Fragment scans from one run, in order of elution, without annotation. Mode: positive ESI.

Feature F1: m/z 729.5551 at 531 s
m/z|intensity
143.1422|1
484.3859|1
697.5199|1
729.5547|100

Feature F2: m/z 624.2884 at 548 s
m/z|intensity
478.2303|13
535.2661|14
536.2696|15
545.2532|62
546.2593|27
564.2712|26
573.2499|28
605.2744|20
622.0267|36
624.2880|100

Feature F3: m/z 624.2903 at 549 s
m/z|intensity
476.2206|9
503.2442|12
535.2704|21
545.2546|58
546.2576|27
564.2717|14
573.2495|26
574.2527|13
605.2766|14
624.2903|100

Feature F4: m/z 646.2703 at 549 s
m/z|intensity
293.2129|10
483.1779|8
540.2195|12
585.2482|24
586.2556|18
587.2629|12
588.2589|10
613.2401|18
627.2534|16
646.2703|100

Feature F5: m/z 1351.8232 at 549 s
m/z|intensity
645.2656|22
646.2710|8
729.5480|100
730.5517|46
731.5538|14

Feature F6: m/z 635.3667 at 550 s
m/z|intensity
407.2214|25
451.2065|46
465.2292|74
492.2155|31
503.2456|32
535.2716|50
551.2667|30
552.2717|100
579.2562|35
635.3678|68

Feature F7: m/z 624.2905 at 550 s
m/z|intensity
477.2269|10
503.2438|15
535.2686|17
545.2551|54
546.2579|22
564.2722|16
573.2493|28
574.2516|11
605.2758|17
624.2900|100

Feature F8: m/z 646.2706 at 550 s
m/z|intensity
539.2096|15
540.2097|12
546.2601|15
558.2546|18
585.2473|36
586.2531|12
587.2590|12
605.2684|13
613.2324|15
646.2686|100

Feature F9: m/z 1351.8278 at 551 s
m/z|intensity
645.2671|19
646.2678|12
647.2720|3
729.5494|100
730.5517|40
731.5527|17
732.5541|3

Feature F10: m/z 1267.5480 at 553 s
m/z|intensity
623.2839|4
645.2684|100
646.2698|48
647.2733|13
648.2734|3
1267.5494|6

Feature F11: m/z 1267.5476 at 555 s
m/z|intensity
645.2700|100
646.2720|43
647.2725|11
1267.5477|5

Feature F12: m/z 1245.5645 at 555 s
m/z|intensity
545.2513|4
605.2740|17
606.2793|6
623.2863|100
624.2891|48
625.2926|10
645.2692|5
646.2683|8

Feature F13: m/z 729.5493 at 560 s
m/z|intensity
105.0696|1
138.0937|1
277.0702|3
337.1507|1
729.5487|100

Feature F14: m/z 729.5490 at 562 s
m/z|intensity
159.1156|2
254.2088|2
337.1006|2
727.5038|3
729.5494|100

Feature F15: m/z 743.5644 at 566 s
m/z|intensity
177.1252|3
315.1962|3
317.2092|6
529.2272|6
531.2159|3
739.2438|3
740.2297|6
741.2546|16
743.5639|100

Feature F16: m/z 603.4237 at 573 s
m/z|intensity
105.0682|8
127.1130|11
149.0902|10
221.1553|6
232.9928|5
315.1947|19
361.2341|8
459.3083|14
601.4865|7
603.4233|100

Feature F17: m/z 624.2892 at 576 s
m/z|intensity
433.2384|18
485.2308|20
545.2542|88
546.2599|30
564.2701|20
573.2484|62
574.2482|21
605.2759|49
622.0293|100
624.2888|98

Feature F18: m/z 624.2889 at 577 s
m/z|intensity
240.0773|19
503.2509|18
545.2556|62
546.2588|37
547.2624|15
563.2590|17
573.2488|34
605.2733|33
622.0304|74
624.2893|100

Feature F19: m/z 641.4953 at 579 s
m/z|intensity
139.1091|4
428.3683|4
561.2863|7
585.2444|5
589.2804|6
621.3007|6
627.2478|4
639.3142|10
639.4081|5
641.4952|100

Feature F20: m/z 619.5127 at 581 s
m/z|intensity
171.1740|33
427.3595|45
478.2364|28
540.0102|27
545.2554|100
546.2584|26
564.2742|43
573.2493|33
605.2767|75
617.4505|24

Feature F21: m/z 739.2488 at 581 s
m/z|intensity
177.1267|13
277.2149|6
296.2400|4
299.1953|7
317.2079|50
318.2167|10
527.2315|7
529.2299|13
737.2508|77
739.2488|100

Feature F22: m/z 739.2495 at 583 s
m/z|intensity
167.1386|6
179.1476|8
277.2198|10
295.2262|13
317.2092|19
527.2275|15
529.2270|11
530.2340|6
737.2501|44
739.2501|100

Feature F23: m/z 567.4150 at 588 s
m/z|intensity
95.0829|4
142.0032|4
285.2726|3
337.1026|4
393.2306|3
481.3349|3
493.4082|3
531.4473|7
565.3756|3
567.4155|100

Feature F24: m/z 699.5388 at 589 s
m/z|intensity
255.1096|4
699.5391|100

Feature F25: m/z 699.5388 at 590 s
m/z|intensity
175.1088|6
229.0723|5
619.4527|4
699.5385|100

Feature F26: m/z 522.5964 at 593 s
m/z|intensity
270.3105|3
522.5949|100

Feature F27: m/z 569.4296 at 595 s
m/z|intensity
105.0680|3
157.0999|3
313.1839|4
337.1058|7
400.2833|3
441.2957|4
442.3125|4
567.2443|4
567.4142|11
569.4288|100

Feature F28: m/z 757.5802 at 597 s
m/z|intensity
365.1343|5
413.2702|1
757.5803|100

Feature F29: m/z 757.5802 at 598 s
m/z|intensity
156.1118|1
171.1771|1
172.1805|1
365.1344|4
413.2650|1
414.2730|1
512.4232|1
725.5466|1
755.4666|1
757.5798|100

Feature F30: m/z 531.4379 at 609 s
m/z|intensity
254.0975|6
528.4210|4
529.4125|3
531.4375|100

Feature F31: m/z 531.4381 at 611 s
m/z|intensity
254.1024|8
529.4184|13
531.4380|100

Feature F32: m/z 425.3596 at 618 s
m/z|intensity
175.1111|14
187.1421|6
203.1821|7
359.1979|9
377.2168|8
425.3576|100

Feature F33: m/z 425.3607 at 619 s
m/z|intensity
109.0982|3
159.1161|3
169.0993|3
174.9895|3
175.1113|5
225.1598|3
229.1634|3
393.3541|3
411.3564|5
425.3592|100

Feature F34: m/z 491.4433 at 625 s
m/z|intensity
109.0975|32
135.1177|26
242.2846|37
275.2001|54
451.3537|31
471.7997|35
488.4400|29
489.4368|45
489.8166|50
491.4383|100

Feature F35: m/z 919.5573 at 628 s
m/z|intensity
531.2389|36
532.2444|10
591.2599|94
592.2678|41
593.2626|11
605.2438|12
659.2865|19
677.2966|33
678.2977|14
919.5594|100

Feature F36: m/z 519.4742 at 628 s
m/z|intensity
270.3158|66
516.2765|46
516.3533|41
516.3883|28
517.4564|42
519.4769|100

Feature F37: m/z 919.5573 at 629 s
m/z|intensity
476.2564|11
531.2394|20
559.2350|17
591.2593|79
592.2623|41
623.2495|9
659.2854|9
677.2978|20
678.2913|18
919.5585|100

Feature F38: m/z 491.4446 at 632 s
m/z|intensity
109.1030|42
242.2802|66
249.2575|46
275.1982|42
318.7927|57
451.3529|48
473.4295|100
489.4261|79
489.8120|49
491.4425|89

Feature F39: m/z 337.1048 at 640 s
m/z|intensity
337.1047|100
337.2152|5

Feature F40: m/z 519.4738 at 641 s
m/z|intensity
172.0952|7
188.1089|14
270.3158|31
384.3235|20
385.3271|9
517.3832|17
517.4576|23
517.5175|10
519.4732|100

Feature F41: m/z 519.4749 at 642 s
m/z|intensity
270.3164|11
384.3263|6
517.4628|11
519.4738|100

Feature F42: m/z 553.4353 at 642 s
m/z|intensity
326.1068|4
550.6229|4
553.4351|100

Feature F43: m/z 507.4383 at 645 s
m/z|intensity
507.4384|100

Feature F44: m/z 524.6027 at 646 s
m/z|intensity
270.3204|5
521.4836|4
522.5961|100
524.6031|11

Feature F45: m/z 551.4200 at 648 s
m/z|intensity
173.2250|7
282.3235|7
464.5119|7
551.4188|100

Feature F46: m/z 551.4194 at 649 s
m/z|intensity
295.1682|7
490.5268|5
549.3948|4
551.4168|100

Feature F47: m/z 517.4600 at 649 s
m/z|intensity
514.4395|3
515.4343|4
517.4595|100

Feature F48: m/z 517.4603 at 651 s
m/z|intensity
240.9770|1
515.3411|1
517.4601|100

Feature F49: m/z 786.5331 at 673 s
m/z|intensity
122.0742|6
123.0915|23
124.0867|100
125.0841|12
125.1068|5
663.4522|9

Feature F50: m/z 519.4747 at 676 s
m/z|intensity
270.3154|18
517.4615|55
519.4723|100

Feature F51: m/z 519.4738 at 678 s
m/z|intensity
270.3155|24
517.4578|55
519.4719|100

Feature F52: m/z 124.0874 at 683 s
m/z|intensity
123.0906|33
124.0876|100

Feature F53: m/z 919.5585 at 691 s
m/z|intensity
491.2442|12
518.2294|17
536.2388|14
563.2595|29
564.2672|31
591.2616|36
592.2654|17
622.2739|13
677.2994|17
919.5583|100

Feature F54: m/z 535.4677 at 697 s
m/z|intensity
433.4087|8
434.3956|7
533.4539|12
535.4687|100

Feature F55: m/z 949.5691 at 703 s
m/z|intensity
503.2438|16
504.2503|21
534.2626|61
535.2693|31
593.2783|41
594.2827|13
622.2747|9
873.5539|12
918.5345|8
949.5692|100

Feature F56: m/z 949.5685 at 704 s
m/z|intensity
476.2586|14
503.2435|29
504.2503|27
505.2480|24
534.2614|53
535.2636|28
565.2436|14
593.2739|59
594.2745|26
949.5697|100

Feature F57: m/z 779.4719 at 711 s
m/z|intensity
519.2355|10
535.2332|21
537.2479|41
538.2493|15
539.2482|10
551.2586|10
569.2743|100
570.2797|41
776.5778|11
779.4727|66

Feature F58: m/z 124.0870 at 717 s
m/z|intensity
107.0646|5
124.0870|100

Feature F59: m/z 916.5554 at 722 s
m/z|intensity
477.2660|50
491.2501|37
504.2449|50
519.2740|45
531.2380|51
535.2702|49
578.2877|46
591.2606|100
622.2797|51
677.2976|72

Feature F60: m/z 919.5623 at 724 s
m/z|intensity
503.2480|31
507.2744|20
531.2443|27
563.2694|14
578.2864|16
591.2629|58
592.2623|19
677.2990|35
678.3066|25
919.5593|100

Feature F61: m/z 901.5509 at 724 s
m/z|intensity
549.2570|10
575.2616|11
606.2828|12
661.3069|16
662.3180|8
852.5342|10
883.5319|14
884.5391|18
885.5386|14
901.5507|100

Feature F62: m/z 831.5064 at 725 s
m/z|intensity
535.2363|33
536.2398|12
537.2531|46
538.2549|18
567.2626|9
569.2768|100
570.2823|46
571.2833|12
829.4995|10
831.5096|64

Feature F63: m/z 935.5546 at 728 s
m/z|intensity
465.2283|11
503.2430|31
504.2493|23
534.2625|43
535.2636|17
551.2335|19
552.2367|11
579.2609|47
580.2650|17
935.5538|100

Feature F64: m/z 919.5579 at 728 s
m/z|intensity
476.2548|19
503.2419|26
536.2358|19
591.2593|91
592.2666|37
609.2711|21
610.2801|21
677.2994|20
917.5436|69
919.5578|100

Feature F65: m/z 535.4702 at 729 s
m/z|intensity
254.2913|2
284.2927|6
285.2987|3
469.3671|2
533.4517|7
535.4699|100

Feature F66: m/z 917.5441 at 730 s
m/z|intensity
503.2414|21
559.2339|16
591.2587|100
592.2620|65
607.2579|18
608.2648|17
609.2716|31
610.2797|17
677.2947|18
917.5446|56

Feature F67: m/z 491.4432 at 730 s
m/z|intensity
490.4205|36
491.4413|100
491.5491|35

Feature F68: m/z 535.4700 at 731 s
m/z|intensity
254.2875|3
282.3151|4
284.2940|7
533.4546|4
535.4682|100

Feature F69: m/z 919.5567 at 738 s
m/z|intensity
477.2667|22
518.2337|28
549.2454|25
563.2634|27
578.2877|29
591.2590|63
592.2614|44
609.2662|61
917.5446|57
919.5581|100

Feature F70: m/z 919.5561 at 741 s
m/z|intensity
477.2622|12
491.2416|8
506.2661|10
518.2299|11
535.2657|9
563.2637|15
578.2866|20
591.2565|10
622.2761|8
919.5568|100

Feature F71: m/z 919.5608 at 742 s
m/z|intensity
477.2642|13
491.2446|13
506.2675|15
518.2317|12
535.2636|10
536.2414|10
563.2665|23
578.2897|20
604.2690|11
919.5598|100

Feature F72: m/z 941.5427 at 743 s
m/z|intensity
499.2114|14
500.2113|11
514.2322|11
527.2409|9
537.2258|9
543.2024|10
557.2184|12
558.2247|22
585.2445|18
941.5423|100

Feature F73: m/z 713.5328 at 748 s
m/z|intensity
534.2630|7
713.5320|100

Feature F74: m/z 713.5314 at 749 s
m/z|intensity
571.4313|4
711.4269|6
711.5718|3
713.5312|100

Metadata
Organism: Cyanobacteria
Acquired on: maXis
Project: Cyanobacteria Plate 32 33 34
Accession: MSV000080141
